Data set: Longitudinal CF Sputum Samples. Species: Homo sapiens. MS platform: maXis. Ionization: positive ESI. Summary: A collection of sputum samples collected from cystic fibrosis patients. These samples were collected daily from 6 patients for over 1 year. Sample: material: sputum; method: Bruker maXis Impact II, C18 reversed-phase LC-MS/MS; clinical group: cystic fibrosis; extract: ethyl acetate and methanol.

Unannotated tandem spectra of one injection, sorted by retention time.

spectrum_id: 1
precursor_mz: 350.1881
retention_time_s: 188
mzs: [70.0592, 74.0560, 83.0565, 84.0397, 84.0757, 86.0920, 87.0506, 101.0674, 102.0500, 104.0495, 110.0685, 111.0696, 112.0822, 120.0807, 126.0512, 129.1004, 136.0708, 142.1214, 143.1161, 144.0653, 147.1102, 156.0748, 157.0753, 166.0578, 171.0747, 173.1281, 187.1430, 189.0856, 190.0923, 199.0731, 203.1013, 215.1347, 217.0787, 226.1170, 251.1516, 269.1632]
intensities: [89, 70, 47, 115, 49, 506, 33, 62, 74, 29, 918, 55, 31, 60, 74, 107, 29, 71, 68, 40, 30, 999, 76, 42, 65, 70, 378, 242, 32, 31, 133, 31, 126, 40, 44, 139]

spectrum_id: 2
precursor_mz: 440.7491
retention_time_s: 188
mzs: [70.0606, 72.0765, 84.0395, 84.0753, 86.0918, 102.0492, 110.0668, 120.0790, 129.0990, 130.0845, 141.0965, 155.0838, 167.0920, 175.0820, 176.1157, 178.0600, 185.0906, 195.0853, 197.1634, 213.0853, 214.1883, 215.1379, 217.0848, 221.1363, 225.0943, 229.1538, 233.1470, 235.1133, 267.1126, 280.1803, 290.1640, 308.1729, 314.1344, 316.1592, 408.2740, 436.2732]
intensities: [327, 115, 127, 880, 143, 93, 999, 233, 526, 90, 101, 88, 206, 113, 153, 94, 161, 411, 127, 390, 87, 187, 133, 120, 137, 114, 127, 127, 92, 109, 115, 230, 167, 96, 98, 91]

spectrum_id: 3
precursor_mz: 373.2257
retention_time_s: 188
mzs: [70.0245, 70.0600, 84.0401, 84.0761, 86.0920, 87.0949, 88.0348, 101.0997, 102.0515, 110.0684, 120.0772, 129.0993, 130.0847, 130.1032, 132.0986, 141.0999, 142.1006, 147.1119, 156.1004, 183.1112, 184.0962, 195.1106, 201.1230, 202.1266, 205.0965, 213.1220, 222.1252, 224.1743, 240.1329, 241.1295, 243.1660, 258.1447, 260.1977, 268.1277, 286.1419, 371.2273]
intensities: [32, 41, 45, 575, 483, 36, 62, 34, 42, 49, 50, 999, 55, 48, 60, 66, 29, 68, 215, 71, 105, 41, 588, 53, 34, 68, 45, 34, 352, 43, 61, 89, 161, 29, 32, 54]

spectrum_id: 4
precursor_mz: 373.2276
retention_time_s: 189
mzs: [70.0593, 84.0402, 84.0759, 85.0799, 86.0919, 88.0349, 102.0506, 110.0678, 120.0786, 129.0995, 130.1015, 132.0995, 133.0630, 138.0899, 139.0836, 141.1004, 147.1118, 156.0997, 157.1021, 183.1111, 184.0954, 185.0982, 195.1107, 201.1222, 202.1276, 222.1228, 223.1063, 240.1339, 241.1310, 243.1677, 244.1777, 252.1711, 258.1438, 260.1966, 286.1375, 371.2306]
intensities: [36, 37, 646, 32, 496, 97, 28, 47, 28, 999, 64, 50, 26, 27, 40, 121, 46, 197, 39, 39, 66, 28, 39, 441, 55, 31, 33, 288, 48, 101, 28, 31, 104, 201, 52, 60]

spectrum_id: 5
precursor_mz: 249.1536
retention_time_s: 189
mzs: [84.0401, 84.0760, 85.0356, 85.0791, 86.0914, 88.0345, 96.0763, 98.0203, 101.1024, 102.0501, 110.0207, 113.1023, 129.0995, 130.0847, 132.0967, 138.0955, 139.0829, 141.0995, 152.1409, 156.0997, 166.0843, 181.0970, 195.1096, 201.1259, 207.1499, 211.1093, 213.1217, 222.1221, 223.1063, 223.1562, 224.1722, 240.1337, 241.1226, 241.1594, 242.1451, 243.1704]
intensities: [24, 999, 97, 61, 382, 95, 46, 35, 35, 74, 100, 97, 812, 38, 32, 26, 86, 131, 30, 64, 35, 34, 56, 46, 50, 32, 43, 49, 36, 28, 29, 172, 67, 29, 30, 66]

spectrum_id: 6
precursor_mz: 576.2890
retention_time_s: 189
mzs: [70.0596, 84.0388, 84.0765, 86.0937, 110.0676, 111.0699, 129.0994, 130.0831, 136.0716, 147.1100, 171.1111, 183.1138, 185.0911, 213.0867, 216.1355, 229.1524, 234.1441, 235.1176, 256.0930, 286.1410, 314.1355, 320.1742, 321.1770, 322.1803, 348.1672, 349.1710, 353.1475, 371.1582, 372.1588, 456.2486, 457.2414, 471.2317, 484.2298, 560.2529, 561.2523, 576.2884]
intensities: [76, 40, 149, 52, 999, 49, 221, 130, 54, 170, 38, 60, 53, 105, 54, 40, 222, 63, 63, 54, 55, 233, 233, 49, 561, 105, 70, 169, 46, 126, 40, 39, 42, 69, 48, 142]

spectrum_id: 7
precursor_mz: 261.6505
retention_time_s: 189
mzs: [70.0582, 84.0756, 86.0923, 88.0347, 103.0502, 111.0700, 116.0672, 120.0777, 121.0815, 129.0989, 130.0958, 139.0826, 209.0918, 226.1176, 235.0817]
intensities: [100, 386, 140, 54, 59, 42, 446, 999, 88, 594, 46, 42, 162, 78, 38]

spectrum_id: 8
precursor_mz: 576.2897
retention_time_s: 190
mzs: [70.0593, 84.0387, 84.0769, 86.0924, 110.0676, 111.0700, 129.0980, 130.0832, 136.0735, 143.1135, 147.1114, 155.0822, 166.0614, 175.0693, 183.1110, 213.0863, 216.1332, 217.1171, 229.1542, 234.1438, 256.0958, 274.1059, 314.1345, 320.1713, 321.1777, 322.1788, 327.1289, 348.1676, 349.1712, 353.1486, 371.1558, 456.2468, 471.2426, 560.2454, 561.2584, 576.2886]
intensities: [129, 50, 183, 121, 999, 79, 185, 69, 41, 45, 119, 46, 43, 44, 73, 95, 79, 40, 124, 170, 42, 40, 78, 221, 177, 40, 49, 358, 58, 64, 116, 95, 52, 47, 40, 135]

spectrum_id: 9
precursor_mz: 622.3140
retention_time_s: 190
mzs: [70.0599, 84.0764, 86.0911, 110.0650, 120.0719, 129.0996, 155.0805, 158.0836, 159.0806, 185.0922, 186.0845, 203.1017, 204.1047, 213.0836, 215.1024, 225.1347, 230.1144, 231.0991, 232.1016, 240.1336, 243.1382, 258.1016, 314.1312, 330.1324, 359.1595, 407.1924, 416.1764, 464.7303, 475.9918, 477.9823, 507.2651, 540.0003, 558.0128, 589.2449, 601.2972, 602.3044]
intensities: [224, 74, 55, 118, 52, 173, 44, 49, 45, 73, 55, 999, 144, 71, 61, 48, 96, 344, 53, 46, 55, 71, 47, 51, 60, 60, 49, 45, 66, 58, 62, 221, 62, 45, 88, 57]

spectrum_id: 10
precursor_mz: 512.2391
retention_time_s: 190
mzs: [70.0600, 84.0755, 86.0912, 102.0510, 110.0672, 111.0704, 115.0490, 116.0678, 117.0720, 120.0775, 129.0999, 136.0731, 137.0778, 155.0789, 157.0593, 166.0878, 185.0884, 187.1087, 195.0876, 199.1106, 201.1231, 215.1389, 221.0947, 230.0766, 239.1147, 250.1187, 266.1581, 267.1094, 268.0982, 275.1277, 286.1079, 299.1026, 325.1889, 348.1837, 394.1687, 439.1585]
intensities: [240, 75, 100, 177, 999, 87, 66, 412, 67, 174, 141, 392, 77, 159, 57, 74, 50, 88, 54, 53, 63, 58, 74, 65, 127, 53, 82, 175, 77, 85, 56, 70, 73, 58, 69, 90]

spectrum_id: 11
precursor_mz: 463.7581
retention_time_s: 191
mzs: [70.0596, 86.0920, 102.0519, 110.0649, 112.0846, 113.0712, 120.0774, 129.1014, 136.0748, 157.0593, 166.0866, 173.0922, 174.0894, 177.9993, 201.0844, 202.0838, 203.0816, 207.1213, 211.1559, 215.1396, 216.1421, 217.1387, 226.1198, 233.1079, 251.1133, 269.1240, 270.1567, 285.1556, 297.1546, 340.1613, 341.1653, 341.1900, 357.1852, 367.2130, 396.2372, 439.2336]
intensities: [352, 264, 195, 76, 119, 64, 337, 206, 136, 99, 78, 223, 69, 103, 108, 180, 71, 65, 102, 999, 117, 65, 78, 75, 72, 76, 89, 82, 65, 210, 75, 73, 106, 66, 67, 78]

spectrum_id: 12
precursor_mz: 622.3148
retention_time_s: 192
mzs: [70.0606, 74.0558, 86.0922, 87.0510, 101.0685, 102.0507, 110.0682, 127.0820, 129.1001, 136.0738, 173.0902, 185.0919, 187.0997, 201.1224, 203.1024, 204.1039, 208.1058, 212.0986, 230.1151, 231.0983, 240.1345, 241.0842, 314.1361, 331.1611, 332.1418, 349.1717, 359.1541, 379.1635, 393.9641, 415.9713, 455.9963, 456.2082, 475.9952, 483.2305, 540.0047, 558.0192]
intensities: [265, 64, 91, 68, 93, 88, 66, 79, 313, 74, 68, 82, 61, 91, 999, 168, 78, 104, 150, 189, 107, 77, 68, 71, 107, 69, 82, 81, 64, 77, 105, 65, 80, 74, 334, 145]

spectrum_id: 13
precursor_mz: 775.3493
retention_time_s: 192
mzs: [70.0603, 86.0917, 90.0502, 127.0862, 155.0788, 171.0727, 183.1105, 185.0886, 187.1086, 195.1078, 200.1090, 205.0867, 213.0869, 226.1140, 229.0827, 240.1367, 266.1176, 270.1103, 274.1004, 284.1245, 286.1395, 302.1352, 303.1378, 326.1004, 342.1693, 343.1269, 355.1640, 361.1404, 373.1733, 403.1860, 404.1924, 428.2160, 454.1942, 455.1986, 456.2118, 474.2213]
intensities: [73, 149, 35, 43, 46, 38, 46, 77, 51, 50, 44, 36, 134, 54, 75, 36, 35, 55, 69, 35, 88, 999, 136, 39, 49, 53, 249, 53, 58, 146, 59, 56, 63, 46, 199, 79]

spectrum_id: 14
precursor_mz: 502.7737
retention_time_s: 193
mzs: [70.0600, 72.0746, 74.0550, 84.0406, 84.0755, 86.0915, 101.0666, 110.0687, 112.0830, 118.0827, 129.0998, 143.1138, 145.0960, 154.0978, 155.0791, 157.1317, 173.0895, 182.0899, 185.1289, 185.1630, 187.1060, 188.1091, 189.1217, 200.1023, 213.1597, 227.1131, 280.1647, 299.1728, 313.1870, 328.1621, 345.1887, 446.2354, 457.2047, 458.2739, 474.2315, 475.2335]
intensities: [226, 236, 311, 726, 164, 999, 719, 174, 295, 539, 303, 164, 385, 185, 397, 722, 302, 195, 282, 187, 774, 184, 318, 210, 208, 224, 400, 390, 176, 187, 535, 579, 211, 216, 566, 162]

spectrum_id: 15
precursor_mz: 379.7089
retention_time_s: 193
mzs: [70.0611, 72.0757, 73.0785, 82.0614, 84.0758, 86.0885, 87.0521, 91.0512, 102.0510, 110.0685, 114.0855, 116.0671, 119.0469, 120.0777, 127.0825, 129.1001, 130.0836, 136.0724, 137.0741, 141.0987, 147.1085, 159.1110, 160.1093, 187.1042, 201.1273, 215.1361, 235.1437, 236.1466, 310.1770, 311.1841]
intensities: [87, 108, 22, 22, 111, 79, 32, 65, 23, 55, 83, 41, 41, 26, 27, 181, 163, 999, 67, 26, 231, 352, 25, 25, 34, 24, 241, 32, 218, 27]

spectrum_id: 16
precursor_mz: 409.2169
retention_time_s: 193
mzs: [70.0595, 84.0398, 84.0756, 86.0921, 95.0594, 102.0503, 103.0516, 110.0676, 111.0693, 116.0668, 120.0771, 129.0995, 136.0741, 147.1074, 156.0982, 164.0826, 166.0571, 166.0818, 173.1292, 181.1066, 192.0750, 194.0907, 199.1099, 201.1244, 209.1001, 226.1169, 227.1215, 229.1163, 229.1550, 244.1326, 244.1653, 248.1127, 278.1268, 294.1816, 296.1367, 409.2185]
intensities: [110, 45, 287, 160, 46, 49, 39, 999, 69, 40, 179, 470, 82, 47, 44, 64, 42, 92, 63, 333, 40, 45, 56, 74, 367, 92, 56, 52, 54, 62, 55, 114, 52, 69, 153, 52]

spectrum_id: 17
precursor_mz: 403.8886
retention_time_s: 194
mzs: [70.0605, 72.0754, 84.0410, 84.0752, 86.0924, 102.0505, 110.0670, 118.0824, 129.0627, 129.0993, 138.0626, 153.1013, 159.0736, 164.1161, 166.0599, 171.1136, 198.1247, 199.1093, 209.1399, 212.1370, 215.1384, 220.1076, 223.1545, 227.1031, 237.1346, 238.1384, 240.1352, 251.1507, 290.1636, 316.1787, 324.2025, 336.1690, 350.2195, 351.2241, 352.1986, 380.1920]
intensities: [341, 196, 121, 278, 126, 193, 801, 129, 66, 904, 52, 66, 52, 75, 721, 89, 52, 70, 314, 53, 65, 344, 224, 85, 999, 125, 179, 273, 107, 83, 84, 53, 322, 91, 152, 57]

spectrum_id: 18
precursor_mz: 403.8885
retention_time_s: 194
mzs: [70.0598, 72.0763, 84.0392, 84.0763, 86.0915, 102.0510, 110.0676, 120.0766, 129.0993, 130.1019, 131.0795, 138.0625, 153.0991, 164.1164, 166.0591, 171.1093, 180.1109, 199.1056, 209.1383, 220.1072, 223.1551, 227.1063, 237.1341, 238.1369, 240.1328, 251.1489, 290.1604, 309.1568, 316.1791, 324.2047, 332.2094, 345.1786, 350.2191, 351.2232, 352.2008, 380.1993]
intensities: [390, 214, 108, 432, 148, 193, 754, 85, 773, 86, 89, 86, 105, 124, 621, 68, 104, 136, 286, 346, 226, 79, 999, 154, 244, 280, 75, 83, 69, 82, 65, 67, 355, 92, 98, 82]

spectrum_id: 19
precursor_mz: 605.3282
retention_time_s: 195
mzs: [70.0598, 84.0389, 84.0776, 86.0917, 102.0534, 110.0676, 118.0839, 129.0993, 138.0621, 158.0419, 159.0796, 166.0580, 189.1236, 199.1100, 201.1233, 209.1388, 215.1343, 220.1060, 223.1512, 227.1026, 231.0617, 237.1342, 238.1377, 240.1323, 251.1493, 265.1179, 272.1643, 273.0654, 350.2202, 352.1995, 356.1470, 404.2523, 451.2648, 484.2420, 602.3832, 605.3231]
intensities: [83, 87, 82, 247, 109, 455, 153, 603, 79, 91, 96, 540, 107, 75, 183, 175, 116, 393, 136, 142, 114, 999, 219, 290, 111, 124, 98, 97, 329, 90, 264, 95, 104, 152, 118, 84]

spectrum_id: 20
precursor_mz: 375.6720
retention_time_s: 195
mzs: [70.0602, 72.0759, 84.0389, 84.0762, 86.0906, 88.0348, 102.0507, 104.0485, 110.0678, 120.0728, 127.0829, 129.0999, 130.1006, 132.1001, 139.0875, 140.0298, 147.1098, 153.0652, 159.0700, 171.0751, 185.0531, 186.0544, 193.0948, 201.1223, 203.0667, 218.1180, 219.0801, 222.1220, 231.0637, 233.0968, 240.1322, 241.1453, 258.1477, 260.1990, 268.0883, 343.1245]
intensities: [74, 91, 98, 439, 288, 237, 99, 124, 190, 66, 54, 999, 71, 57, 54, 75, 58, 133, 54, 164, 366, 57, 51, 61, 115, 55, 113, 58, 49, 83, 298, 53, 109, 207, 51, 50]

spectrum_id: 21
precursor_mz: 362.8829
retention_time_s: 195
mzs: [70.0593, 84.0403, 84.0762, 86.0917, 110.0689, 112.0829, 114.0502, 116.0680, 120.0766, 129.0977, 130.0485, 130.0824, 136.0700, 141.0979, 147.1126, 155.0806, 157.0957, 157.1319, 159.0924, 197.1332, 199.1112, 199.1805, 215.1355, 217.0603, 217.1144, 218.1518, 226.1173, 227.1029, 244.1228, 254.1480, 268.1760, 269.1256, 284.1221, 287.1881, 310.1801, 338.1781]
intensities: [595, 156, 108, 999, 316, 114, 60, 75, 120, 357, 57, 132, 139, 60, 72, 106, 73, 113, 69, 83, 83, 120, 150, 84, 160, 62, 100, 123, 66, 60, 124, 66, 100, 58, 65, 59]

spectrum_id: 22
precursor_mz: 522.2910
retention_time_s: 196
mzs: [70.0594, 72.0751, 84.0398, 84.0768, 86.0912, 102.0507, 110.0676, 120.0763, 129.0629, 129.0993, 141.1004, 157.0950, 169.0943, 173.1269, 183.1111, 185.0902, 185.1638, 186.1667, 187.1088, 201.1195, 213.1583, 226.1174, 229.1543, 244.1300, 284.1240, 297.1571, 315.1667, 371.1574, 372.6966, 373.1976, 412.2195, 416.2135, 461.2713, 477.2419, 499.2547, 513.2649]
intensities: [553, 595, 177, 242, 775, 168, 177, 287, 127, 922, 217, 318, 197, 137, 112, 341, 999, 160, 142, 110, 458, 429, 254, 279, 539, 142, 212, 195, 417, 119, 234, 143, 143, 129, 190, 135]

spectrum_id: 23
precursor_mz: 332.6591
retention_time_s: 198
mzs: [70.0599, 74.0552, 84.0392, 84.0760, 86.0916, 95.0560, 101.0685, 102.0517, 110.0668, 119.0466, 120.0769, 129.0619, 129.0996, 135.0660, 136.0724, 137.0738, 146.0589, 156.0743, 157.0761, 166.0588, 174.0889, 192.0999, 193.0992, 197.1278, 207.1202, 217.1300, 235.1186, 236.1229, 237.1249, 238.1267, 240.1335, 245.1233, 253.1281, 254.1325, 263.1348, 283.1427]
intensities: [126, 150, 96, 90, 136, 48, 50, 53, 723, 44, 442, 74, 388, 86, 916, 43, 54, 999, 100, 87, 92, 181, 51, 60, 73, 81, 316, 46, 272, 69, 98, 47, 426, 43, 38, 42]

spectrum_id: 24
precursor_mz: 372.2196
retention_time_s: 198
mzs: [70.0601, 84.0399, 84.0755, 86.0913, 87.0515, 87.0966, 101.0678, 110.0668, 112.0834, 116.0672, 120.0777, 128.1036, 129.0649, 129.0988, 130.1016, 141.0637, 141.0972, 157.1081, 169.0952, 173.1262, 175.1169, 183.1291, 186.1235, 195.0723, 215.1402, 225.0973, 226.1213, 229.1541, 230.1502, 243.1374, 271.1786, 272.1364, 288.2000, 297.1569, 358.1861, 369.1527]
intensities: [221, 221, 360, 656, 92, 91, 54, 69, 71, 55, 255, 113, 68, 999, 133, 61, 86, 65, 105, 590, 62, 71, 185, 55, 78, 63, 90, 652, 85, 69, 77, 136, 74, 82, 66, 81]

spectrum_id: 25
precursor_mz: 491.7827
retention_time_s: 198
mzs: [70.0603, 72.0765, 86.0916, 102.0513, 110.0681, 129.0988, 130.0847, 136.0718, 140.0676, 141.1008, 142.1197, 143.1156, 147.1100, 159.0756, 169.0956, 171.1101, 183.1474, 187.0688, 187.1426, 197.1272, 203.1026, 211.1441, 215.1391, 231.0984, 244.1657, 245.1696, 282.1828, 286.1393, 287.1435, 291.1443, 313.1862, 325.1859, 326.1896, 341.1838, 358.2082, 396.2250]
intensities: [252, 92, 737, 155, 181, 208, 99, 91, 116, 132, 175, 151, 169, 181, 196, 152, 309, 136, 436, 211, 347, 419, 184, 306, 999, 184, 94, 91, 179, 210, 200, 469, 152, 145, 261, 119]

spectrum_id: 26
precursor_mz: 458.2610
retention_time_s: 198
mzs: [70.0600, 72.0771, 84.0736, 86.0926, 102.0500, 110.0681, 116.0676, 120.0719, 129.0639, 129.0992, 136.0717, 147.0769, 155.0788, 159.1130, 169.1335, 171.1100, 175.1026, 181.0951, 187.1129, 189.1198, 201.1219, 203.1082, 209.0902, 215.1383, 216.0898, 216.1431, 230.0763, 231.0619, 231.0866, 240.1340, 242.1474, 243.1270, 272.1588, 273.1553, 291.1429, 292.1505]
intensities: [299, 54, 131, 182, 126, 171, 63, 61, 46, 264, 47, 65, 65, 58, 49, 47, 58, 43, 42, 46, 96, 50, 45, 999, 47, 90, 65, 41, 61, 48, 55, 41, 187, 52, 194, 43]

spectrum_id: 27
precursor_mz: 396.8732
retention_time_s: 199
mzs: [72.0755, 84.0393, 84.0754, 86.0913, 101.0662, 103.0500, 110.0678, 120.0775, 121.0806, 129.0987, 130.0840, 147.1104, 167.0914, 179.0925, 183.1118, 195.0864, 197.1005, 198.0880, 200.1012, 200.1385, 201.1223, 202.1273, 208.0699, 225.0977, 246.1781, 264.1099, 282.1206, 353.1612, 369.1526, 370.1845]
intensities: [34, 53, 87, 73, 57, 96, 254, 999, 102, 64, 82, 77, 43, 22, 25, 91, 42, 34, 47, 22, 166, 23, 27, 101, 32, 22, 70, 27, 26, 24]

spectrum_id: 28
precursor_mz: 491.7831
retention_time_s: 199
mzs: [70.0600, 72.0758, 86.0917, 129.0977, 132.0978, 141.1013, 142.1206, 143.1146, 147.1112, 159.0757, 169.0959, 171.1097, 183.1480, 184.1489, 187.0694, 187.1066, 187.1438, 197.1264, 201.0855, 203.1015, 211.1415, 213.0909, 215.1376, 226.1562, 231.0986, 244.1644, 280.1325, 286.1424, 287.1433, 291.1447, 302.1348, 313.1881, 325.1894, 341.1827, 358.2109, 396.2274]
intensities: [293, 125, 938, 226, 126, 120, 272, 161, 188, 281, 162, 147, 320, 112, 156, 170, 383, 236, 136, 456, 235, 120, 168, 126, 458, 999, 118, 128, 140, 400, 167, 133, 694, 196, 302, 172]

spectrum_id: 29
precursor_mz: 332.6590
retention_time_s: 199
mzs: [70.0599, 74.0541, 84.0394, 84.0774, 86.0916, 91.0504, 101.0679, 107.0451, 110.0671, 113.0676, 116.0690, 119.0457, 120.0771, 129.0991, 130.0837, 135.0644, 136.0728, 137.0783, 147.1089, 156.0748, 166.0595, 167.0905, 174.0878, 192.1004, 193.1009, 195.0870, 207.1218, 211.1167, 222.0845, 235.1196, 236.1249, 237.1240, 239.1131, 253.1297, 296.1324, 322.1516]
intensities: [284, 110, 62, 57, 91, 81, 59, 49, 877, 50, 44, 68, 341, 92, 55, 55, 814, 46, 56, 999, 82, 65, 108, 140, 51, 125, 71, 66, 59, 230, 51, 207, 363, 312, 53, 138]

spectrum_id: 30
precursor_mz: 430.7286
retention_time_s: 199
mzs: [70.0592, 86.0913, 87.0930, 88.0328, 102.0492, 110.0670, 112.0841, 115.0836, 120.0761, 129.1004, 136.0746, 138.0891, 141.0996, 156.0994, 172.1052, 173.1274, 183.1147, 184.0975, 197.0996, 201.1224, 202.1266, 215.1399, 227.1071, 229.1180, 243.1371, 255.1084, 257.1718, 268.1340, 285.1692, 303.1777, 312.1303, 328.2082, 383.1699, 388.1780, 400.1960, 414.2473]
intensities: [77, 333, 40, 34, 53, 68, 39, 66, 95, 107, 50, 39, 120, 193, 34, 51, 58, 52, 108, 999, 162, 38, 45, 171, 43, 52, 69, 66, 46, 59, 115, 99, 78, 41, 172, 35]

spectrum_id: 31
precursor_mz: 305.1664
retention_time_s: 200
mzs: [84.0762, 85.0794, 86.0919, 87.0499, 101.1037, 111.0877, 120.0771, 126.0891, 128.1040, 129.0992, 130.0858, 130.1022, 139.0834, 147.1111, 166.0853, 173.1267, 174.1306, 184.1058, 198.1236, 199.1044, 201.1219, 209.0926, 226.1179, 227.1030, 244.1287, 262.1412, 277.1550, 294.1819]
intensities: [520, 27, 375, 20, 31, 29, 150, 20, 54, 999, 37, 64, 37, 32, 21, 341, 26, 94, 30, 21, 24, 162, 139, 42, 82, 41, 29, 73]

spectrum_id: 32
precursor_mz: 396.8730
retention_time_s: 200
mzs: [70.0603, 84.0401, 84.0757, 86.0910, 88.0363, 102.0541, 103.0490, 110.0676, 113.1031, 120.0775, 121.0809, 129.1002, 130.0842, 136.0713, 147.1102, 156.0999, 166.0573, 167.0882, 167.1173, 179.0927, 183.1099, 195.0878, 197.1011, 198.0870, 200.1004, 201.1223, 216.0940, 225.0985, 229.1195, 233.1207, 243.1350, 264.1113, 282.1170, 335.1581, 344.1581, 387.1419]
intensities: [38, 92, 118, 152, 42, 34, 115, 440, 27, 999, 46, 136, 112, 38, 78, 40, 29, 56, 29, 53, 52, 58, 46, 30, 29, 138, 38, 85, 27, 32, 30, 31, 73, 50, 34, 27]

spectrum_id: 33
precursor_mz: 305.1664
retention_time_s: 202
mzs: [84.0760, 85.0782, 86.0917, 87.0505, 87.0940, 88.0317, 101.1041, 110.0671, 111.0879, 120.0769, 121.0803, 126.0908, 128.1053, 129.0992, 130.1010, 139.0861, 141.0978, 147.1095, 166.0854, 173.1264, 174.1279, 181.0974, 184.1064, 201.1194, 209.0917, 226.1176, 227.1189, 229.1144, 244.1286, 245.1101, 277.1577, 294.1847, 295.1769]
intensities: [460, 38, 220, 40, 21, 38, 33, 61, 43, 152, 22, 28, 33, 999, 72, 48, 21, 23, 26, 280, 29, 31, 90, 26, 177, 81, 31, 21, 57, 29, 36, 24, 23]

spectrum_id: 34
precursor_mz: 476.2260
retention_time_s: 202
mzs: [70.0592, 72.0765, 84.0408, 84.0763, 86.0915, 102.0516, 110.0673, 120.0756, 129.0995, 130.0824, 130.0990, 136.0730, 138.0900, 141.0630, 141.0995, 147.1090, 156.0982, 159.0754, 181.0555, 183.1103, 187.0701, 197.1263, 199.0707, 201.1219, 202.1250, 215.1358, 217.0821, 226.0838, 229.1185, 231.0957, 234.1252, 244.0904, 245.0775, 261.1190, 294.1819, 295.1837]
intensities: [54, 55, 90, 65, 480, 208, 61, 138, 206, 79, 51, 86, 67, 51, 182, 80, 142, 136, 65, 76, 234, 55, 119, 999, 73, 65, 110, 62, 78, 54, 51, 92, 91, 56, 115, 50]

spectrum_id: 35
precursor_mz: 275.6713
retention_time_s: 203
mzs: [70.0601, 86.0912, 95.0558, 110.0673, 111.0725, 120.0777, 130.0663, 132.1010, 136.0823, 138.0632, 162.0995, 166.0598, 181.1072, 182.1026, 207.1227, 208.1274, 209.1004, 210.1062, 219.0859, 235.1177, 236.1222, 237.0964]
intensities: [55, 210, 32, 999, 101, 75, 30, 30, 102, 50, 195, 265, 143, 32, 192, 54, 234, 37, 76, 532, 80, 32]

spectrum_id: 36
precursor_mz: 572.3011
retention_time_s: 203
mzs: [70.0591, 74.0545, 84.0399, 84.0756, 86.0910, 101.0672, 102.0501, 119.0774, 129.0989, 140.0679, 157.0947, 159.0743, 167.0800, 168.0653, 173.1246, 183.1465, 185.0882, 187.1066, 198.1231, 201.1223, 203.1022, 204.1043, 212.1005, 216.1345, 226.1190, 230.1140, 231.0961, 240.1324, 258.1446, 313.1868, 327.1671, 332.1504, 345.1776, 355.1607, 424.2201, 442.2283]
intensities: [317, 127, 112, 261, 147, 163, 147, 175, 999, 159, 111, 97, 106, 97, 119, 204, 276, 116, 163, 164, 800, 134, 123, 247, 117, 226, 460, 194, 119, 259, 104, 97, 129, 144, 180, 362]

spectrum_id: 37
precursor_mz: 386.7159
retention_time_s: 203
mzs: [70.0596, 84.0387, 84.0749, 86.0910, 87.0518, 88.0316, 91.0524, 98.0572, 110.0682, 119.0415, 120.0760, 128.1053, 129.0636, 129.0997, 130.0836, 136.0731, 137.0782, 147.1093, 173.1269, 174.1323, 201.1227, 221.1006, 235.1417, 251.1023, 263.1355, 271.1204, 293.1782, 310.1750]
intensities: [96, 43, 194, 323, 61, 37, 36, 47, 158, 35, 98, 88, 36, 220, 244, 999, 62, 252, 539, 47, 90, 36, 229, 34, 47, 41, 35, 231]

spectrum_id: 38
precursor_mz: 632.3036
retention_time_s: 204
mzs: [70.0597, 84.0399, 86.0914, 101.0665, 102.0524, 110.0675, 129.0993, 159.0897, 172.0594, 186.1213, 199.0726, 203.0667, 203.1015, 204.1046, 209.0893, 215.1423, 216.0953, 231.1006, 243.1026, 258.1024, 259.0901, 266.1128, 267.1167, 301.1031, 308.1965, 326.1540, 335.1721, 336.1778, 363.1656, 364.1711, 386.1861, 448.2577, 449.2633, 458.1943, 476.2524, 533.2636]
intensities: [447, 228, 244, 158, 197, 132, 193, 124, 235, 95, 94, 90, 764, 94, 119, 127, 95, 83, 131, 83, 123, 999, 233, 218, 83, 89, 422, 89, 252, 107, 101, 210, 122, 88, 206, 90]

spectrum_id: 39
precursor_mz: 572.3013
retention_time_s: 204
mzs: [70.0606, 74.0545, 84.0762, 86.0912, 101.0682, 102.0512, 119.0790, 129.0990, 140.0668, 157.0942, 159.0748, 167.0798, 168.0622, 183.1460, 185.0907, 195.0722, 202.1172, 203.1021, 204.1035, 212.1013, 213.0857, 216.1331, 230.1119, 231.0972, 240.1332, 258.1412, 313.1900, 314.1340, 345.1789, 355.1640, 359.1589, 372.1878, 424.2168, 442.2303, 490.2936, 543.2782]
intensities: [325, 121, 219, 209, 192, 122, 153, 999, 233, 129, 116, 101, 147, 231, 361, 105, 123, 894, 102, 106, 104, 508, 272, 617, 295, 116, 336, 114, 117, 115, 165, 124, 164, 389, 108, 133]

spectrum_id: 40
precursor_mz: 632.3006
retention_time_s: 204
mzs: [70.0596, 84.0408, 86.0910, 102.0515, 129.1012, 144.0605, 155.0794, 172.0606, 183.1489, 186.0887, 203.1011, 204.1032, 209.0877, 229.1521, 231.0976, 238.1163, 241.0836, 243.1070, 259.0920, 266.1140, 267.1124, 301.1019, 302.1057, 308.1591, 313.1496, 326.1464, 335.1711, 336.1741, 363.1674, 364.1680, 430.1458, 448.2521, 476.2470, 533.2690, 550.2978, 608.3068]
intensities: [273, 86, 122, 318, 90, 92, 79, 317, 78, 66, 999, 84, 90, 65, 101, 87, 130, 129, 344, 721, 98, 324, 67, 60, 74, 119, 308, 65, 296, 59, 221, 139, 181, 144, 65, 58]
